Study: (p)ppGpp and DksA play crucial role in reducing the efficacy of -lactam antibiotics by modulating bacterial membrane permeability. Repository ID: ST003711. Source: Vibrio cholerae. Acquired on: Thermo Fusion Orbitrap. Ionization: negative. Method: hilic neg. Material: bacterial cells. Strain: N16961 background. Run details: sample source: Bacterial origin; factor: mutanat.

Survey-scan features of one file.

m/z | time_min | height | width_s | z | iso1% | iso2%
884.9568 | 7.41 | 3.6e4 | 12 | - | - | -
141.1169 | 7.41 | 3.3e4 | 11 | - | - | -
553.0119 | 7.41 | 3.2e4 | 12 | - | - | -
768.5233 | 7.41 | 3.1e4 | 7 | - | - | -
691.4930 | 7.41 | 2.9e4 | 9 | 2 | 54 | -
222.9789 | 7.41 | 2.9e4 | 12 | - | - | -
866.9781 | 7.41 | 2.8e4 | 7 | - | - | -
82.0032 | 7.41 | 2.7e4 | 16 | - | - | -
587.4758 | 7.41 | 2.7e4 | 12 | 2 | 91 | -
682.9737 | 7.41 | 2.7e4 | 16 | - | - | -
845.4660 | 7.41 | 2.4e4 | 9 | - | - | -
223.0624 | 7.41 | 2.0e4 | 12 | - | - | -
484.9774 | 7.41 | 1.9e4 | 14 | - | - | -
610.9880 | 7.41 | 1.9e4 | 11 | - | - | -
223.0599 | 7.41 | 1.7e4 | 12 | - | - | -
464.9588 | 7.41 | 1.7e4 | 14 | - | - | -
554.4905 | 7.41 | 1.6e4 | 9 | - | - | -
528.9675 | 7.41 | 1.4e4 | 16 | - | - | -
109.9858 | 7.41 | 1.3e4 | 16 | - | - | -
944.0080 | 7.44 | 5.4e4 | 7 | - | - | -
686.0178 | 7.44 | 5.1e4 | 7 | - | - | -
661.9699 | 7.44 | 4.9e4 | 12 | - | - | -
809.0229 | 7.44 | 4.9e4 | 7 | - | - | -
947.0332 | 7.44 | 4.9e4 | 9 | - | - | -
761.0133 | 7.44 | 4.7e4 | 9 | - | - | -
282.9758 | 7.44 | 4.7e4 | 16 | - | - | -
673.0287 | 7.44 | 4.6e4 | 11 | - | - | -
914.9867 | 7.44 | 4.5e4 | 7 | - | - | -
606.9709 | 7.44 | 4.5e4 | 12 | - | - | -
895.9985 | 7.44 | 4.4e4 | 7 | - | - | -
920.0474 | 7.44 | 4.3e4 | 7 | - | - | -
885.9661 | 7.44 | 4.3e4 | 11 | - | - | -
282.9579 | 7.44 | 4.3e4 | 16 | - | - | -
792.4847 | 7.44 | 4.2e4 | 9 | - | - | -
862.5069 | 7.44 | 4.2e4 | 5 | - | - | -
512.9868 | 7.44 | 4.2e4 | 12 | - | - | -
705.9859 | 7.44 | 4.1e4 | 7 | - | - | -
635.9919 | 7.44 | 4.1e4 | 11 | - | - | -
838.0441 | 7.44 | 3.8e4 | 9 | - | - | -
575.4957 | 7.44 | 3.8e4 | 11 | - | - | -
897.5300 | 7.44 | 3.7e4 | 11 | - | - | -
720.0119 | 7.44 | 3.7e4 | 7 | - | - | -
567.9859 | 7.44 | 3.5e4 | 9 | - | - | -
332.0034 | 7.44 | 3.5e4 | 16 | - | - | -
802.9535 | 7.44 | 3.3e4 | 16 | - | - | -
628.4779 | 7.44 | 3.0e4 | 12 | - | - | -
942.9992 | 7.44 | 3.0e4 | 9 | - | - | -
225.1108 | 7.44 | 3.0e4 | 16 | - | - | -
681.9636 | 7.44 | 2.7e4 | 12 | - | - | -
903.5089 | 7.44 | 2.7e4 | 7 | - | - | -
825.9766 | 7.44 | 2.4e4 | 11 | - | - | -
799.9697 | 7.44 | 1.5e4 | 11 | - | - | -
617.2270 | 7.44 | 1.4e4 | 16 | - | - | -
895.0197 | 7.47 | 4.2e4 | 9 | - | - | -
716.9969 | 7.47 | 3.7e4 | 11 | - | - | -
140.9782 | 7.47 | 3.2e4 | 12 | - | - | -
794.9671 | 7.47 | 3.2e4 | 11 | - | - | -
140.9167 | 7.47 | 3.1e4 | 12 | - | - | -
606.9987 | 7.47 | 2.8e4 | 7 | - | - | -
582.9808 | 7.47 | 2.6e4 | 9 | - | - | -
966.9606 | 7.47 | 2.5e4 | 12 | - | - | -
828.9903 | 7.47 | 2.4e4 | 12 | - | - | -
141.0535 | 7.47 | 2.3e4 | 16 | - | - | -
755.9537 | 7.47 | 2.3e4 | 11 | - | - | -
748.9457 | 7.47 | 2.1e4 | 14 | - | - | -
758.9681 | 7.47 | 2.0e4 | 12 | - | - | -
368.9769 | 7.50 | 4.5e4 | 19 | - | - | -
712.9637 | 7.50 | 3.5e4 | 7 | - | - | -
576.9521 | 7.50 | 2.8e4 | 19 | - | - | -
314.9690 | 7.50 | 2.8e4 | 18 | - | - | -
860.9391 | 7.50 | 2.6e4 | 16 | - | - | -
346.9741 | 7.50 | 2.1e4 | 7 | - | - | -
500.9778 | 7.50 | 1.9e4 | 5 | - | - | -
696.9324 | 7.50 | 1.6e4 | 7 | - | - | -
412.9459 | 7.50 | 1.2e4 | 7 | - | - | -
286.9739 | 7.53 | 3.6e4 | 5 | - | - | -
204.9707 | 7.53 | 2.8e4 | 7 | - | - | -
466.9542 | 7.53 | 1.9e4 | 7 | - | - | -
344.9584 | 7.56 | 4.7e4 | 12 | - | - | -
524.9386 | 7.56 | 1.9e4 | 16 | - | - | -
302.9478 | 7.56 | 1.9e4 | 11 | - | - | -
606.9420 | 7.56 | 1.8e4 | 14 | - | - | -
384.9509 | 7.56 | 1.7e4 | 7 | - | - | -
222.9368 | 7.56 | 1.3e4 | 9 | - | - | -
368.9196 | 7.56 | 7.3e3 | 12 | - | - | -
240.9652 | 7.56 | 6.3e3 | 9 | - | - | -
156.9649 | 7.56 | 6.3e3 | 12 | - | - | -
76.9588 | 7.56 | 4.8e3 | 21 | - | - | -
566.9231 | 7.59 | 1.3e4 | 7 | - | - | -
564.9312 | 7.59 | 1.2e4 | 11 | - | - | -
74.9617 | 7.59 | 1.2e4 | 21 | - | - | -
622.9157 | 7.59 | 1.2e4 | 14 | - | - | -
484.9201 | 7.59 | 1.2e4 | 9 | - | - | -
418.9485 | 7.59 | 9.1e3 | 12 | - | - | -
646.9345 | 7.59 | 8.2e3 | 7 | - | - | -
248.9396 | 7.59 | 7.9e3 | 11 | - | - | -
144.9753 | 7.59 | 7.2e3 | 12 | - | - | -
384.8936 | 7.59 | 6.8e3 | 21 | - | - | -
338.9426 | 7.59 | 5.7e3 | 21 | - | - | -
540.9699 | 7.59 | 5.7e3 | 14 | - | - | -
